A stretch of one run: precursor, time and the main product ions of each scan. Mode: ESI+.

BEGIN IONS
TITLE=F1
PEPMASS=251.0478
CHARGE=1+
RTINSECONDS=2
57.031 4
72.100 4
77.082 2
121.066 3
124.101 3
127.081 6
129.052 2
133.044 9
139.117 5
145.051 6
149.181 12
151.067 13
161.943 3
163.083 11
167.141 8
175.218 7
177.008 15
191.185 11
192.982 7
200.831 11
205.248 11
209.177 6
210.023 7
215.212 10
219.079 9
223.216 2
232.188 10
233.207 100
END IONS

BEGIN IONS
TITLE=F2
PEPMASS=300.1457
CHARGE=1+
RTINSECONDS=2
106.105 4
111.142 8
123.134 13
127.983 8
159.188 4
169.123 10
177.859 2
184.838 2
195.964 10
200.121 3
201.211 6
230.246 6
237.110 12
238.844 11
240.217 11
241.109 26
243.266 22
254.315 10
256.260 10
258.289 8
258.980 8
265.311 36
268.013 9
270.832 5
282.285 76
283.266 100
END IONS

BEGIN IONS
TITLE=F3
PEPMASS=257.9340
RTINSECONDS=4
152.894 31
193.056 32
216.913 100
257.937 90
END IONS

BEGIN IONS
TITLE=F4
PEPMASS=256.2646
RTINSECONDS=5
74.096 3
102.027 18
123.040 10
144.044 6
158.176 12
162.143 31
169.152 18
183.121 21
196.040 59
197.067 72
198.186 13
213.995 16
214.849 33
221.247 48
224.254 10
238.202 100
239.133 97
END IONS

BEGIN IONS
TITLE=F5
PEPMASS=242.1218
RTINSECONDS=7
80.934 9
88.116 6
102.075 8
123.142 4
127.086 21
170.173 3
180.041 3
182.145 39
191.230 3
197.863 33
201.183 10
207.112 24
224.156 86
225.152 100
END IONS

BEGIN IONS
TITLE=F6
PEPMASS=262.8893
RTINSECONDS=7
81.112 3
95.056 4
132.157 30
133.163 4
143.098 8
149.145 8
164.938 5
172.213 4
173.170 4
191.037 8
199.167 7
202.963 20
204.162 5
217.184 8
220.246 2
221.167 8
235.203 5
244.239 13
245.199 100
245.809 6
END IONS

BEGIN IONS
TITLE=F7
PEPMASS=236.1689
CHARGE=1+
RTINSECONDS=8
87.082 4
104.079 100
118.097 5
159.144 16
171.186 20
194.924 5
200.231 5
208.140 6
218.162 27
END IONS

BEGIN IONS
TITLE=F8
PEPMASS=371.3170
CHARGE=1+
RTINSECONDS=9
101.084 4
111.077 5
129.081 27
147.124 20
158.941 12
240.097 7
241.242 20
257.053 4
258.307 6
259.179 100
263.186 3
265.246 3
269.752 2
277.171 3
280.101 3
309.286 8
310.987 5
315.208 7
353.278 13
354.008 4
END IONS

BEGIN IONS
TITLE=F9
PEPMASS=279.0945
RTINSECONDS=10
118.883 2
153.200 2
162.192 3
238.747 3
279.094 100
END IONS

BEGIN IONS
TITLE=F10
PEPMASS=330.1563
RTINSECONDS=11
108.024 6
145.112 2
157.103 9
164.179 10
165.008 8
186.119 21
197.208 4
238.217 8
239.017 27
244.140 4
247.278 5
251.211 7
252.143 13
253.170 15
267.073 4
270.151 25
271.114 48
271.953 10
272.925 21
278.260 13
284.333 13
285.255 18
288.066 11
288.945 23
289.836 4
293.859 13
295.211 20
297.929 16
300.000 12
302.263 10
312.002 96
313.040 100
END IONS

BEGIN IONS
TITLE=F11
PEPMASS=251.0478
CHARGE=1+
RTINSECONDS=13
81.063 4
113.115 9
117.129 8
122.991 10
133.141 6
140.179 9
140.969 9
149.107 4
151.181 7
153.081 19
155.185 15
156.012 12
157.138 8
163.102 15
175.038 43
177.191 8
192.238 23
193.101 27
204.149 7
205.246 7
209.180 68
223.165 6
233.182 100
END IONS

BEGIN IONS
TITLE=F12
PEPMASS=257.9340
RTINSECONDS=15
102.074 35
142.136 35
160.134 59
251.742 39
254.725 35
257.935 100
END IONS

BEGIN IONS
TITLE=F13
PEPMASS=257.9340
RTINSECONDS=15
127.168 7
135.101 13
140.085 16
154.107 19
155.914 4
157.162 7
164.005 15
167.148 10
174.125 15
190.092 15
198.099 5
200.067 20
216.180 28
217.061 46
223.277 15
240.108 100
240.982 58
END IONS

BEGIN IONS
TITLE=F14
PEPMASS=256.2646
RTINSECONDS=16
69.093 9
88.067 3
102.053 6
143.180 6
155.022 3
162.075 19
167.997 14
182.884 10
194.145 18
196.028 76
197.075 27
214.015 22
214.941 56
217.848 8
220.167 31
221.046 10
229.196 21
238.185 100
239.107 31
END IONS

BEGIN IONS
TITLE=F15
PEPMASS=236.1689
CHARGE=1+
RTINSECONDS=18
103.998 100
151.135 3
159.113 3
171.084 15
181.110 5
189.077 3
193.970 7
194.957 9
218.107 19
219.059 4
END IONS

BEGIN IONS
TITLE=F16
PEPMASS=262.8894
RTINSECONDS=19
104.993 10
137.023 6
150.106 5
156.996 5
160.061 5
164.931 10
243.784 5
249.859 5
249.882 6
262.889 100
END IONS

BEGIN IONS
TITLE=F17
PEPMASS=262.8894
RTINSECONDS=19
95.116 27
97.091 11
129.079 5
132.134 100
137.097 8
139.085 36
149.182 38
151.174 17
153.017 11
163.097 3
164.865 19
171.006 4
175.071 15
179.215 44
202.935 10
203.898 40
205.002 14
218.990 4
222.014 20
226.094 6
231.171 17
END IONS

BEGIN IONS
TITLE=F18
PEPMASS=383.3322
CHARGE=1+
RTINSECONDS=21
97.112 8
107.036 4
123.082 5
135.157 4
137.124 5
148.961 8
157.055 6
161.056 20
163.200 14
164.081 7
171.207 7
177.193 9
207.065 6
239.204 7
247.269 100
248.199 7
252.079 9
253.047 5
255.089 7
263.185 8
271.185 5
291.114 17
297.920 5
300.285 8
313.301 5
322.989 13
324.107 8
325.247 19
327.176 26
337.187 5
342.148 13
347.023 13
348.333 5
355.321 10
365.340 60
366.371 21
END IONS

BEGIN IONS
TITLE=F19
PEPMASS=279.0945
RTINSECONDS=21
91.107 7
94.980 17
121.081 16
141.072 5
143.120 5
145.176 23
147.115 21
149.076 45
149.895 13
150.994 6
161.195 16
164.998 24
167.018 61
172.984 21
177.163 20
180.975 11
187.194 21
193.090 21
195.154 16
201.166 17
203.935 10
205.137 88
215.273 13
217.254 14
218.984 20
237.092 27
237.914 10
243.308 19
247.176 9
261.312 100
262.182 20
END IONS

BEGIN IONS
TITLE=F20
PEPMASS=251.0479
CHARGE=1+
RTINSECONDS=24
74.076 21
98.983 3
100.120 4
119.104 7
123.140 14
131.127 7
137.175 7
149.079 3
155.193 5
163.026 5
167.076 6
173.051 5
175.139 15
179.107 10
181.228 8
192.210 9
193.070 62
194.112 3
207.088 6
209.231 10
210.017 19
215.100 15
233.180 100
END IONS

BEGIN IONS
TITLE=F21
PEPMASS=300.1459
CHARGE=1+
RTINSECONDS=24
81.113 2
100.087 9
108.997 6
124.122 10
158.983 8
163.949 19
168.133 11
184.046 9
196.195 3
201.946 9
210.111 17
241.247 18
242.060 9
243.159 25
255.274 10
256.234 2
258.146 19
259.116 21
264.204 11
265.184 5
271.006 15
282.324 68
283.199 100
END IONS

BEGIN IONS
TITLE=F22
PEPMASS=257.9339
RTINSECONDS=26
98.072 26
205.043 23
214.123 24
215.748 26
239.228 27
257.933 100
END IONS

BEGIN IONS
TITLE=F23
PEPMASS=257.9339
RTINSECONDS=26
156.124 4
164.098 19
166.108 17
171.987 12
177.173 7
180.040 5
197.777 34
200.048 17
202.191 18
212.227 10
216.039 100
217.267 35
221.259 14
222.089 7
230.288 47
230.980 31
239.181 55
240.225 44
241.158 73
END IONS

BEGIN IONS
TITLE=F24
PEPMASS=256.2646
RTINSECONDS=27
81.970 5
115.989 9
136.986 20
157.012 9
162.121 13
174.036 15
194.041 29
194.966 11
196.033 81
197.960 13
199.841 21
210.265 7
212.221 29
213.995 40
215.260 61
216.172 26
218.149 12
221.091 37
238.229 77
239.181 100
239.969 17
END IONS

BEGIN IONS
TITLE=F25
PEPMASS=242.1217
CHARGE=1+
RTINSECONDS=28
152.201 1
161.024 1
164.100 1
192.227 1
204.049 1
242.122 100
END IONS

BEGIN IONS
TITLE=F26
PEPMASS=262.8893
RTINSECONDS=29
102.946 4
104.993 8
112.120 5
142.949 5
144.969 5
177.219 5
181.037 5
207.171 5
209.157 5
221.997 5
254.845 5
262.889 100
END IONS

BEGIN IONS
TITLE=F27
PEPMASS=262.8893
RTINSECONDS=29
96.950 2
132.112 70
132.988 6
137.079 6
147.016 2
162.102 3
164.897 8
176.069 6
193.060 6
204.172 27
217.097 9
220.892 3
227.214 9
245.087 100
245.769 7
END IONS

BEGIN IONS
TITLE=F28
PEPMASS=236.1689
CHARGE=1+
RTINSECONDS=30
104.070 100
118.079 8
159.062 9
171.161 9
176.144 3
177.124 3
193.991 10
194.995 20
218.240 41
218.976 3
END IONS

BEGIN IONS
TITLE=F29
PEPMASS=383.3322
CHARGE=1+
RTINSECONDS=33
97.098 10
123.029 4
151.158 10
159.093 5
161.134 14
163.077 8
175.111 5
181.138 6
188.116 5
190.916 3
198.914 4
211.172 10
215.093 4
216.110 4
217.206 3
225.250 3
243.152 3
247.280 100
253.243 7
262.815 4
281.205 5
288.108 5
289.011 4
291.100 7
293.360 4
299.341 3
308.977 3
311.029 9
322.967 14
325.031 7
325.890 3
327.121 13
339.020 5
348.372 3
365.360 35
366.446 10
END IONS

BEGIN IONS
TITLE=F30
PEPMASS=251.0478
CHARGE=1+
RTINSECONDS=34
147.179 7
148.998 19
151.178 9
161.209 5
175.115 5
177.127 6
177.981 12
181.194 11
189.123 11
192.171 13
193.133 15
195.114 4
205.253 14
215.179 13
223.143 32
233.215 100
END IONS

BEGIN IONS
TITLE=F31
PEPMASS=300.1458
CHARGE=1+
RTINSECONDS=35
110.016 6
110.998 3
123.067 6
148.110 2
159.044 15
200.160 4
224.763 4
229.083 7
230.229 9
240.863 57
241.898 21
254.279 21
258.057 11
258.886 13
273.248 8
283.219 100
285.066 7
END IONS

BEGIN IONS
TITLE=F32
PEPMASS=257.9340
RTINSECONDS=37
134.996 28
136.980 32
192.103 33
195.163 30
257.934 100
END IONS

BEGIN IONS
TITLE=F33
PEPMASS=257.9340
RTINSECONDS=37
123.031 20
131.098 11
142.072 5
145.026 5
151.080 10
164.202 16
167.058 5
174.141 6
175.223 8
180.201 8
181.077 9
182.058 16
197.202 10
197.976 48
200.124 21
202.076 9
216.113 49
216.894 14
221.836 11
226.220 7
230.083 60
239.751 48
241.061 100
END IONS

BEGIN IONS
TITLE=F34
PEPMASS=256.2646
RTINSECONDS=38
74.106 5
110.128 9
146.075 9
151.006 26
162.051 11
166.069 20
183.958 40
187.003 16
194.006 46
196.067 69
197.028 16
197.926 12
203.134 42
210.109 40
214.827 32
215.869 24
221.246 14
237.300 7
238.104 98
239.133 100
END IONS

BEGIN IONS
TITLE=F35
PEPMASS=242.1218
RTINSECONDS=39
92.089 1
127.896 1
142.860 1
187.984 1
221.060 1
242.122 100
END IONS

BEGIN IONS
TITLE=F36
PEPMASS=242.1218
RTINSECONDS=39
157.029 7
186.171 11
194.158 9
200.074 3
201.061 7
208.072 6
214.101 10
224.143 60
225.187 100
END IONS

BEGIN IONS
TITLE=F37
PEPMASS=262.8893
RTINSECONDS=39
104.993 18
122.940 5
164.931 15
245.225 9
262.889 100
END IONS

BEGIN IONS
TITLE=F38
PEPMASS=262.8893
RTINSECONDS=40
57.068 4
79.103 10
109.135 4
113.982 8
123.115 3
132.082 41
135.141 4
140.179 6
149.997 4
165.024 18
177.059 2
179.118 8
184.029 5
189.158 9
193.213 4
203.145 5
205.206 22
207.134 9
217.257 3
220.043 2
226.015 6
235.218 2
245.221 100
END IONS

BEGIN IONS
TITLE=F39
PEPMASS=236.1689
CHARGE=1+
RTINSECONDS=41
104.126 100
119.156 8
142.158 6
159.068 10
171.127 18
180.081 4
189.231 4
190.175 4
191.243 2
193.908 2
195.014 6
200.168 2
208.119 7
219.128 4
END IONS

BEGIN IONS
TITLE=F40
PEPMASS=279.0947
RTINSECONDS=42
66.999 3
99.058 6
109.078 7
121.096 5
126.957 6
137.149 2
149.046 39
151.088 3
165.029 26
177.177 12
181.232 5
183.006 13
191.070 5
193.218 3
205.070 77
209.222 13
215.248 3
219.052 31
220.999 15
233.076 22
233.749 2
237.187 19
238.047 13
243.266 12
251.227 6
261.207 100
262.956 2
END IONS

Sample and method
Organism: Homo sapiens
Acquired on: LTQ Orbitrap Velos
Sample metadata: treatment: SARS-CoV-2 infection (USA-WA1/2020); material: cells; strain: HEK293T-ACE2
Dataset: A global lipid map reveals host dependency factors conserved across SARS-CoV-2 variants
